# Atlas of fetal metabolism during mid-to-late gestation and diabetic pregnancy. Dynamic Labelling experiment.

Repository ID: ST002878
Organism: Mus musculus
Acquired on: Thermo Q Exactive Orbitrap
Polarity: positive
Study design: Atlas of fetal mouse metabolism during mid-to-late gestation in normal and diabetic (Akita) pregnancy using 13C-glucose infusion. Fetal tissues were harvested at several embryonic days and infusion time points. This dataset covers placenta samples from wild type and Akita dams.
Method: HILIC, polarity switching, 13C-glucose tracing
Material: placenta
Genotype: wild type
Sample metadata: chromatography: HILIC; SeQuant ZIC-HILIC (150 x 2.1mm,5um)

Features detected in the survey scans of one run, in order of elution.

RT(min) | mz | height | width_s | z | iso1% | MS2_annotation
1.76 | 149.1323 | 1.4e6 | 12 | - | - |
1.76 | 142.1225 | 1.3e6 | 12 | - | - |
1.76 | 312.3249 | 1.3e6 | 12 | 1 | 19 |
1.76 | 109.1014 | 1.2e6 | 15 | 1 | 12 |
1.76 | 163.1478 | 1.1e6 | 12 | - | - |
1.76 | 240.2318 | 1.0e6 | 15 | - | - |
1.76 | 114.0914 | 1.0e6 | 15 | - | - |
1.76 | 135.1167 | 9.1e5 | 12 | - | - |
1.76 | 196.1693 | 7.9e5 | 12 | - | - |
1.76 | 121.1012 | 7.3e5 | 15 | - | - |
1.76 | 593.5968 | 7.3e5 | 12 | 1 | 37 |
1.76 | 83.0851 | 7.1e5 | 12 | - | - |
1.76 | 128.1070 | 6.5e5 | 15 | - | - |
1.76 | 165.1636 | 6.4e5 | 15 | - | - |
1.76 | 834.5990 | 6.3e5 | 21 | 1 | 49 |
1.76 | 177.1635 | 6.1e5 | 15 | - | - |
1.76 | 210.1849 | 6.1e5 | 15 | - | - |
1.76 | 179.1791 | 6.1e5 | 15 | - | - |
1.76 | 224.2005 | 5.8e5 | 12 | - | - |
1.76 | 181.1584 | 5.5e5 | 12 | - | - |
1.76 | 123.1168 | 5.4e5 | 15 | - | - |
1.76 | 72.0442 | 5.4e5 | 12 | - | - |
1.76 | 137.1323 | 4.8e5 | 12 | - | - |
1.76 | 139.1115 | 4.8e5 | 12 | - | - |
1.76 | 161.1322 | 4.7e5 | 15 | - | - |
1.76 | 167.1428 | 4.6e5 | 15 | - | - |
1.76 | 153.1272 | 4.6e5 | 12 | - | - |
1.76 | 182.1537 | 4.6e5 | 15 | - | - |
1.76 | 175.1479 | 4.5e5 | 12 | - | - |
1.76 | 325.3206 | 4.5e5 | 15 | - | - |
1.76 | 191.1792 | 4.5e5 | 12 | - | - |
1.76 | 107.0857 | 4.5e5 | 12 | - | - |
1.76 | 830.5668 | 4.4e5 | 12 | 1 | 43 |
1.76 | 111.0805 | 4.3e5 | 15 | - | - |
1.76 | 756.5523 | 4.3e5 | 18 | 1 | 46 |
1.76 | 151.1479 | 4.1e5 | 12 | - | - |
1.76 | 133.1010 | 3.8e5 | 12 | - | - |
1.76 | 70.0651 | 3.7e5 | 9 | - | - |
1.76 | 387.1915 | 3.5e5 | 9 | - | - |
1.76 | 195.1741 | 3.5e5 | 15 | - | - |
1.76 | 154.1224 | 3.3e5 | 9 | - | - |
1.76 | 70.8198 | 3.3e5 | 12 | - | - |
1.76 | 780.5519 | 3.3e5 | 18 | 1 | 55 |
1.76 | 119.0855 | 3.3e5 | 15 | - | - |
1.76 | 766.5723 | 3.2e5 | 21 | 1 | 48 |
1.76 | 238.2164 | 3.1e5 | 9 | - | - |
1.76 | 140.8856 | 3.0e5 | 9 | - | - |
1.76 | 360.2920 | 3.0e5 | 15 | - | - |
1.76 | 170.1173 | 2.9e5 | 12 | - | - |
1.76 | 97.1002 | 2.9e5 | 9 | - | - |
1.76 | 147.1165 | 2.7e5 | 15 | - | - |
1.76 | 153.0907 | 2.7e5 | 15 | - | - |
1.76 | 81.0703 | 2.7e5 | 12 | - | - |
1.76 | 125.0961 | 2.6e5 | 15 | - | - |
1.76 | 792.5519 | 2.6e5 | 15 | - | - |
1.76 | 304.2605 | 2.6e5 | 15 | - | - |
1.76 | 100.0759 | 2.6e5 | 15 | - | - |
1.76 | 792.5874 | 2.4e5 | 15 | 1 | 70 |
1.76 | 281.2468 | 2.4e5 | 9 | - | - |
1.76 | 730.5368 | 2.3e5 | 15 | - | - |
1.76 | 804.5500 | 2.3e5 | 12 | - | - |
1.76 | 264.2684 | 2.3e5 | 9 | - | - |
1.76 | 117.0699 | 2.2e5 | 12 | - | - |
1.76 | 165.1272 | 2.0e5 | 12 | - | - |
1.76 | 186.1485 | 2.0e5 | 30 | - | - |
1.76 | 768.5865 | 1.9e5 | 21 | - | - |
1.76 | 151.1115 | 1.9e5 | 18 | - | - |
1.76 | 97.0651 | 1.9e5 | 15 | - | - |
1.76 | 86.0594 | 1.9e5 | 15 | - | - |
1.76 | 856.5821 | 1.7e5 | 15 | - | - |
1.76 | 83.0854 | 1.7e5 | 18 | - | - |
1.76 | 135.0802 | 1.6e5 | 18 | - | - |
1.76 | 179.1428 | 1.6e5 | 18 | - | - |
1.76 | 794.5676 | 1.4e5 | 21 | - | - |
1.76 | 217.1064 | 1.4e5 | 21 | - | - |
1.81 | 256.2630 | 4.4e7 | 12 | 1 | 16 |
1.81 | 278.2476 | 7.4e6 | 12 | 1 | 17 |
1.81 | 387.1794 | 5.2e6 | 12 | 1 | 22 | C22H27O6+
1.81 | 296.2576 | 4.3e6 | 15 | 1 | 25 | C18H34NO2+
1.81 | 228.2318 | 3.3e6 | 12 | 1 | 12 | C14H29NO [M+H]+
1.81 | 810.5987 | 3.2e6 | 24 | 1 | 42 | PC 38:4, C46H84NO8P [M+H]+
1.81 | 760.5831 | 2.7e6 | 24 | 1 | 49 |
1.81 | 786.5988 | 2.0e6 | 24 | 1 | 46 |
1.81 | 294.2418 | 1.7e6 | 12 | 1 | 22 |
1.81 | 734.5677 | 1.5e6 | 24 | 1 | 46 |
1.81 | 535.5192 | 1.4e6 | 12 | 1 | 40 |
1.81 | 732.5522 | 1.4e6 | 21 | 1 | 51 |
1.81 | 404.2061 | 1.2e6 | 12 | 1 | 26 |
1.81 | 509.5036 | 1.2e6 | 9 | - | - |
1.81 | 261.2211 | 1.1e6 | 12 | - | - |
1.81 | 701.5571 | 1.0e6 | 15 | 1 | 32 |
1.81 | 297.2896 | 9.5e5 | 12 | - | - |
1.81 | 105.0702 | 6.4e5 | 15 | - | - |
1.81 | 279.2314 | 4.5e5 | 15 | - | - |
1.81 | 254.2475 | 4.1e5 | 15 | - | - |
1.81 | 292.2261 | 4.0e5 | 18 | - | - |
1.81 | 276.2318 | 3.9e5 | 12 | - | - |
1.81 | 95.0858 | 3.6e5 | 15 | - | - |
1.81 | 836.6118 | 3.0e5 | 24 | 1 | 46 |
1.81 | 168.1380 | 2.9e5 | 15 | - | - |
1.81 | 832.5822 | 2.9e5 | 21 | 1 | 42 |
1.81 | 205.1949 | 2.6e5 | 12 | - | - |
1.81 | 310.2367 | 2.4e5 | 12 | - | - |
1.81 | 193.1586 | 1.8e5 | 18 | - | - |
1.81 | 137.0959 | 1.7e5 | 21 | - | - |
1.81 | 86.9511 | 1.7e5 | 21 | - | - |
1.81 | 796.5821 | 1.3e5 | 18 | - | - |
1.86 | 703.5734 | 3.7e6 | 17 | 1 | 43 |
1.86 | 200.2006 | 2.0e6 | 9 | - | - |
1.86 | 79.0217 | 1.2e6 | 70 | - | - |
1.86 | 283.1171 | 7.2e5 | 18 | - | - |
1.86 | 243.1827 | 5.6e5 | 15 | - | - |
1.86 | 401.1586 | 4.4e5 | 9 | - | - |
1.86 | 526.2916 | 3.3e5 | 9 | - | - |
1.86 | 316.2836 | 3.0e5 | 18 | - | - |
1.86 | 119.0492 | 2.1e5 | 15 | - | - |
1.86 | 123.0805 | 1.9e5 | 21 | - | - |
1.86 | 706.5358 | 1.8e5 | 24 | - | - |
1.86 | 466.3280 | 1.7e5 | 9 | - | - |
1.86 | 794.6036 | 1.4e5 | 24 | - | - |
1.91 | 426.3570 | 4.3e6 | 12 | 1 | 28 |
1.91 | 428.3731 | 2.0e6 | 12 | - | - |
1.91 | 448.3414 | 1.7e6 | 12 | - | - |
1.91 | 424.3413 | 1.5e6 | 9 | 1 | 26 |
1.91 | 163.1326 | 1.3e6 | 9 | - | - |
1.91 | 568.3389 | 7.5e5 | 9 | 1 | 44 |
1.91 | 482.3234 | 5.9e5 | 15 | - | - |
1.91 | 454.2922 | 4.1e5 | 9 | - | - |
1.91 | 184.0730 | 3.0e5 | 18 | - | - |
1.91 | 107.0705 | 2.8e5 | 9 | - | - |
1.91 | 422.3257 | 2.2e5 | 9 | - | - |
1.91 | 548.3698 | 1.7e5 | 9 | - | - |
1.96 | 496.3389 | 3.6e7 | 12 | 1 | 27 | LPC 16:0, C24H50NO7P [M+H]+
1.96 | 524.3703 | 1.7e7 | 15 | 1 | 28 | LPC 18:0, C26H54NO7P [M+H]+
1.96 | 400.3415 | 6.4e6 | 12 | 1 | 26 | C23H46NO4+
1.96 | 372.3102 | 5.3e6 | 9 | 1 | 23 |
1.96 | 520.3390 | 4.7e6 | 12 | 1 | 29 |
1.96 | 522.3549 | 4.4e6 | 12 | 1 | 29 |
1.96 | 544.3388 | 4.0e6 | 12 | 1 | 30 |
1.96 | 398.3259 | 2.3e6 | 12 | 1 | 25 |
1.96 | 172.1330 | 1.2e6 | 16 | - | - |
1.96 | 494.3234 | 9.8e5 | 9 | - | - |
1.96 | 480.3442 | 7.5e5 | 12 | - | - |
1.96 | 518.3211 | 5.9e5 | 13 | - | - |
1.96 | 226.1798 | 5.4e5 | 9 | - | - |
1.96 | 155.1065 | 5.0e5 | 16 | - | - |
1.96 | 546.3529 | 4.2e5 | 12 | 1 | 33 |
1.96 | 272.2580 | 3.2e5 | 9 | - | - |
1.96 | 363.2159 | 2.9e5 | 9 | - | - |
1.96 | 173.1170 | 2.1e5 | 28 | - | - |
2.01 | 370.2946 | 3.4e6 | 13 | 1 | 21 |
2.01 | 416.3363 | 1.1e6 | 10 | - | - |
2.01 | 442.3520 | 9.2e5 | 13 | - | - |
2.01 | 245.1856 | 6.2e5 | 13 | - | - |
2.01 | 482.3601 | 5.3e5 | 13 | - | - |
2.01 | 347.2211 | 5.2e5 | 13 | - | - |
2.01 | 300.2890 | 4.7e5 | 13 | 1 | 21 |
2.01 | 276.1951 | 2.2e5 | 165 | - | - | C17H26NO2+
2.07 | 344.2790 | 1.9e6 | 10 | - | - |
2.07 | 212.1642 | 1.4e5 | 19 | - | - |
2.12 | 184.1331 | 8.1e5 | 16 | - | - |
2.12 | 231.1700 | 4.8e5 | 10 | - | - |
2.12 | 217.1543 | 4.7e5 | 13 | - | - |
2.12 | 203.1388 | 3.6e5 | 17 | - | - |
2.12 | 239.1386 | 2.8e5 | 19 | 1 | 14 |
2.12 | 120.0809 | 2.1e5 | 19 | - | - |
2.12 | 186.1124 | 1.5e5 | 13 | - | - |
2.12 | 237.1229 | 1.4e5 | 16 | - | - |
2.12 | 172.0966 | 1.4e5 | 10 | - | - |
2.12 | 315.1333 | 1.4e5 | 13 | - | - |
2.18 | 212.0947 | 1.3e7 | 42 | 1 | 8 | C7H18NO4S+
2.18 | 114.0915 | 1.5e6 | 17 | 1 | 7 |
2.18 | 227.1750 | 2.0e5 | 16 | - | - |
2.23 | 234.0765 | 9.1e5 | 161 | 1 | 7 |
2.23 | 260.1851 | 5.8e5 | 36 | - | - |
2.23 | 118.0863 | 3.0e5 | 138 | - | - |
2.23 | 104.0709 | 2.5e5 | 81 | - | - |
2.29 | 181.0258 | 3.2e5 | 13 | - | - |
2.29 | 304.2110 | 2.2e5 | 52 | 1 | 16 | CAR 8:0;O, C15H29NO5 [M+H]+
2.45 | 298.0961 | 9.1e5 | 19 | 1 | 11 |
2.45 | 298.3460 | 2.7e5 | 20 | 1 | 22 |
2.66 | 144.9819 | 8.0e5 | 13 | 1 | 3 |
2.66 | 124.0523 | 3.6e5 | 16 | 1 | 7 |
2.66 | 123.0504 | 2.8e5 | 16 | - | - |
2.66 | 332.3302 | 2.7e5 | 26 | 1 | 31 | C23H42N [M]+
2.66 | 270.3148 | 1.5e5 | 19 | 1 | 18 | C18H40N+
2.72 | 123.0553 | 4.3e7 | 16 | 1 | 7 |
2.72 | 79.0217 | 1.0e6 | 39 | - | - |
2.72 | 124.0524 | 3.4e5 | 16 | 1 | 7 |
2.77 | 478.3203 | 8.1e5 | 29 | 1 | 35 | C33H40N3+
2.82 | 153.0656 | 7.5e5 | 19 | 1 | 8 | C7H8N2O2 [M+H]+
2.88 | 304.2990 | 2.9e5 | 23 | 1 | 23 |
2.88 | 202.1798 | 2.0e5 | 13 | 1 | 10 | 4-Hydroxy-1-(2-hydroxyethyl)-2,2,6,6-tetramethylpiperidine, C11H23NO2 [M+H]+
2.93 | 246.1694 | 1.7e6 | 32 | 1 | 13 |
2.93 | 233.1492 | 2.7e5 | 19 | 1 | 9 |
2.93 | 302.1954 | 1.4e5 | 42 | 1 | 18 |
2.99 | 79.0217 | 1.1e6 | 36 | - | - |
3.10 | 189.1231 | 1.3e5 | 29 | 1 | 7 |
3.10 | 168.0653 | 1.3e5 | 16 | 1 | 8 | C8H10NO3+
3.20 | 240.1013 | 1.6e5 | 22 | 1 | 17 |
